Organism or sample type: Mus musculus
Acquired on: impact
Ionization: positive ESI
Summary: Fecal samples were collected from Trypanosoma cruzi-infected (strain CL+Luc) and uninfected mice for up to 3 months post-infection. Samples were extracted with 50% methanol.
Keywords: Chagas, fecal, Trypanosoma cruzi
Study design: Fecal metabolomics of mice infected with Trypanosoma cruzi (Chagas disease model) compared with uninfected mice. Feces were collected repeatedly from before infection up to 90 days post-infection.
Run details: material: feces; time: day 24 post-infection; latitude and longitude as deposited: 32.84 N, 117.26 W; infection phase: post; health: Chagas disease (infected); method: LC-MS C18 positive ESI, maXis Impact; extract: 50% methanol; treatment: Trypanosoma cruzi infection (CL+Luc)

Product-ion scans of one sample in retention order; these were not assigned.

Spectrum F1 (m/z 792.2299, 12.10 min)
767.5145: 56
745.5177: 79
745.1824: 98
744.8492: 100
737.5034: 55
709.4732: 39
679.4661: 47
651.4328: 45
621.4221: 38
598.4019: 40
563.3770: 38
540.3643: 49
525.3577: 49
511.3356: 46
496.3351: 77
482.3165: 62
467.3133: 43
453.2956: 56
447.2932: 45
438.2930: 55
424.2761: 72
419.2653: 50
409.2685: 41
395.2554: 44
389.2542: 43
233.1785: 43
175.1369: 51
117.0948: 63

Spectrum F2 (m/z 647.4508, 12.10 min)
645.9419: 17
645.6841: 35
645.4359: 70
645.1869: 100
644.9390: 60
621.4174: 13
569.8788: 16
562.3734: 18
554.3776: 12
526.3508: 14
525.3511: 16
496.3307: 14
489.3222: 13
482.3162: 14
467.3145: 17
461.2971: 17
453.2945: 19
447.2968: 15
446.2882: 12
439.2817: 12
438.2944: 14
431.2809: 12
409.2670: 20
402.2642: 14
395.2587: 15
175.1364: 16
157.1253: 13
117.0952: 16

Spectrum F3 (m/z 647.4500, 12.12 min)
645.6898: 36
645.4376: 46
645.1902: 100
644.9363: 49
635.4200: 19
555.3634: 21
533.3495: 25
526.3416: 20
525.3489: 21
505.3390: 21
496.3303: 22
489.3270: 28
482.3130: 25
475.3105: 24
467.3139: 35
460.2984: 19
453.2897: 26
447.2911: 22
446.2865: 22
438.2925: 34
431.2823: 22
424.2756: 20
409.2674: 22
403.2557: 28
380.2487: 23
361.2212: 19
117.0954: 26
99.0858: 26

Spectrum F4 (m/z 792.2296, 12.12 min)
767.5150: 65
745.5175: 78
745.1810: 99
744.8445: 74
737.5016: 67
709.4725: 53
679.4672: 52
569.3790: 53
563.3807: 51
540.3604: 61
525.3530: 51
511.3377: 77
505.3341: 62
496.3346: 70
482.3157: 75
467.3114: 73
453.2976: 80
447.2971: 59
438.2908: 57
424.2743: 82
409.2679: 63
395.2539: 52
389.2542: 49
233.1782: 56
175.1367: 88
157.1266: 49
117.0953: 100
99.0846: 54

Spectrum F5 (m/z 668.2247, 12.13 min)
666.4563: 42
650.4255: 43
649.1937: 45
648.9433: 89
648.6884: 59
648.4371: 66
639.3917: 49
621.4109: 69
592.3818: 66
583.3932: 62
581.3558: 48
563.3622: 85
554.8752: 55
554.3706: 40
547.3668: 42
525.3561: 72
505.3326: 52
496.3350: 77
467.8140: 43
467.3099: 100
447.2868: 61
438.2902: 72
409.2692: 47
380.2477: 41
349.1856: 43
226.9557: 62
175.1350: 53
117.0959: 40

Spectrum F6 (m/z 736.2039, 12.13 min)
679.4594: 54
621.4174: 72
583.3954: 30
563.3766: 64
554.3745: 39
525.8569: 30
525.3565: 62
505.3372: 78
496.8318: 33
496.3320: 76
467.8136: 44
467.3137: 93
447.2946: 91
438.7926: 52
438.2901: 100
409.7728: 31
409.2692: 77
389.2541: 70
380.2498: 61
371.2440: 34
351.2275: 34
233.1779: 63
186.1285: 43
175.1375: 74
157.1075: 36
117.0951: 100
115.0793: 37
99.0846: 45

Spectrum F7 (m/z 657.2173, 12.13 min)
653.4159: 54
621.4191: 46
599.3871: 66
595.3710: 49
570.8707: 45
554.8746: 54
554.3708: 71
547.3604: 52
541.3505: 70
525.3533: 88
519.3392: 51
518.3426: 61
512.3288: 51
496.8400: 47
496.3323: 98
489.3208: 53
483.3043: 56
467.3119: 77
460.3015: 53
454.2862: 53
447.2957: 49
438.7970: 56
438.2880: 100
431.2800: 75
409.2718: 65
402.2606: 50
117.0950: 67
99.0848: 45

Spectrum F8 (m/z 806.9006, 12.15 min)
795.5457: 45
737.4963: 35
695.4560: 31
679.4599: 32
621.4138: 35
591.3889: 37
562.3708: 55
533.3481: 39
525.3444: 38
521.3270: 30
505.3332: 32
504.3301: 59
496.3289: 34
475.3061: 42
446.2891: 36
438.2908: 58
417.2616: 39
409.2682: 39
405.2481: 37
389.2529: 47
388.2459: 33
233.1776: 32
186.1276: 44
175.1360: 64
157.1261: 66
133.0903: 39
117.0950: 100
99.0846: 41

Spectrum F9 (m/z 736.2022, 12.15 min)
679.4568: 54
621.4173: 68
583.3926: 30
563.3768: 70
554.3717: 39
525.8536: 38
525.3527: 57
505.3348: 86
496.8318: 37
496.3325: 60
467.8114: 38
467.3084: 88
447.2918: 90
438.7898: 41
438.2896: 77
409.2695: 65
389.2523: 65
380.2485: 49
351.2288: 31
331.2118: 27
233.1760: 40
186.1282: 34
175.1363: 86
157.1247: 43
157.1079: 33
117.0946: 100
115.0790: 29
108.0903: 27

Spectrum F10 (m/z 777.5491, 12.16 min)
775.2010: 45
774.8615: 78
774.5295: 100
774.1936: 75
759.8645: 34
759.5245: 28
737.4991: 29
723.4756: 24
679.4556: 25
621.4204: 24
583.3947: 25
563.3746: 25
554.3707: 25
525.3528: 23
505.3340: 31
496.3337: 24
489.3238: 31
467.3084: 26
460.3040: 30
447.2894: 28
438.2876: 39
433.2780: 28
431.2785: 26
409.2677: 28
402.2608: 28
389.2528: 28
175.1347: 23
117.0951: 47

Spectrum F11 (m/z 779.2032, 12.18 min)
779.2051: 100
776.7738: 4
760.1893: 4
759.8590: 6
759.5255: 4
737.5055: 5
679.4597: 4
621.4178: 4
563.3787: 4
554.3780: 4
547.3665: 4
518.3463: 5
505.3369: 4
496.3352: 5
489.3254: 5
467.3104: 6
460.3036: 6
447.2964: 4
438.2898: 5
433.2808: 4
431.2819: 5
409.2718: 6
402.2621: 5
389.2574: 4
186.1288: 4
175.1357: 5
157.1260: 5
117.0946: 6

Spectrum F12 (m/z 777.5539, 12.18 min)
775.2059: 33
774.8647: 78
774.5331: 100
774.1969: 71
759.8623: 34
737.5025: 28
679.4623: 30
621.4211: 27
563.3757: 34
554.3719: 27
518.3477: 28
496.3310: 40
489.3254: 33
467.3134: 43
460.3012: 44
447.2955: 36
438.2917: 61
433.2794: 32
431.2809: 49
409.2702: 42
402.2588: 29
389.2553: 35
380.2521: 28
233.1783: 33
175.1374: 37
157.1268: 32
117.0960: 63
99.0844: 33

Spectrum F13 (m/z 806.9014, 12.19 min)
795.5394: 57
753.5024: 55
737.5034: 54
679.4665: 66
621.4178: 63
620.4135: 76
563.3796: 70
562.3738: 89
533.8579: 58
533.3546: 79
525.3533: 63
505.3395: 57
504.3285: 100
475.3073: 65
467.8133: 56
467.3105: 79
447.2919: 89
446.2877: 81
438.2893: 55
417.2674: 75
409.2727: 69
389.2543: 61
233.1768: 57
175.1368: 86
157.1231: 54
117.0946: 93
99.0845: 69
87.0490: 56

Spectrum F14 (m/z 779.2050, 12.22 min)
779.2047: 100
777.0178: 4
776.5230: 3
760.1934: 5
759.8584: 11
759.5217: 7
737.5041: 3
679.4653: 5
563.3788: 4
554.3773: 4
547.3648: 4
518.3467: 5
496.3364: 3
489.3225: 5
467.8154: 3
460.3027: 6
447.2921: 4
438.2855: 4
433.2773: 3
431.7847: 4
431.2810: 4
409.2726: 4
402.2586: 3
389.2513: 4
380.2520: 3
175.1376: 3
157.1242: 4
117.0953: 6

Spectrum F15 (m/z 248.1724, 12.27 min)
189.1184: 4
165.1183: 7
148.0908: 19
125.0950: 12
124.0912: 100
107.0624: 7
83.0659: 2
